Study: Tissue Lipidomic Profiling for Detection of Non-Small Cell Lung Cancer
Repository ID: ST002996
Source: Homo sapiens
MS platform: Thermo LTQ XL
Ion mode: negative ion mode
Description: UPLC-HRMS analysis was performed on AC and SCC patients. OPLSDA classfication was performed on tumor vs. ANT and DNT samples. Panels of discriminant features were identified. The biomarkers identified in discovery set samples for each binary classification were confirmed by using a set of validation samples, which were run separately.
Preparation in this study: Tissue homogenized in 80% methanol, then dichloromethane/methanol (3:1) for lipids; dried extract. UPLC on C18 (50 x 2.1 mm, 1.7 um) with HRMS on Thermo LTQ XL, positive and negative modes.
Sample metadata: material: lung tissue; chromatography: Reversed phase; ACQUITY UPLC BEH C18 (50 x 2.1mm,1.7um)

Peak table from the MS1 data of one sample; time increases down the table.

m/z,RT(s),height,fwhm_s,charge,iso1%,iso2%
376.085,853,3.6e4,6,-,-,-
890.684,854,2.0e5,9,-,-,-
892.691,854,4.9e4,8,-,-,-
680.572,854,4.3e4,7,-,-,-
681.577,854,3.5e4,7,-,-,-
208.025,854,3.5e4,13,-,-,-
788.638,855,3.1e5,12,1,54,-
916.700,855,2.6e5,11,1,63,19
1034.749,855,1.4e5,25,-,-,-
886.654,855,7.3e4,25,-,-,-
876.722,855,6.8e4,11,-,-,-
966.715,855,5.6e4,8,1,64,-
132.019,855,4.8e4,132,-,-,-
130.040,855,4.2e4,53,-,-,-
742.539,855,4.0e4,16,-,-,-
1178.179,855,3.7e4,8,-,-,-
834.528,855,3.5e4,14,-,-,-
152.009,855,3.3e4,7,-,-,-
922.655,855,3.1e4,38,-,-,-
1191.777,855,3.1e4,8,-,-,-
1158.169,856,1.0e5,9,1,87,67
957.715,856,9.2e4,9,1,89,-
1187.251,856,5.2e4,11,1,94,-
1175.178,856,4.8e4,8,-,-,-
227.020,856,4.0e4,52,-,-,-
877.691,856,4.0e4,13,-,-,-
960.742,857,4.5e5,9,1,67,-
986.757,857,2.9e5,11,1,66,-
733.645,857,1.6e5,12,1,35,-
1059.761,857,1.3e5,11,1,55,-
737.642,857,1.1e5,13,-,-,-
189.007,857,9.5e4,91,-,-,-
1087.126,857,5.6e4,23,1,65,-
776.452,857,4.5e4,18,-,-,-
179.070,857,2.8e4,12,-,-,-
738.662,859,1.7e5,11,1,54,-
1048.756,859,1.0e5,15,-,-,-
855.666,859,1.0e5,15,-,-,-
942.718,859,8.7e4,13,-,-,-
173.660,859,5.8e4,7,-,-,-
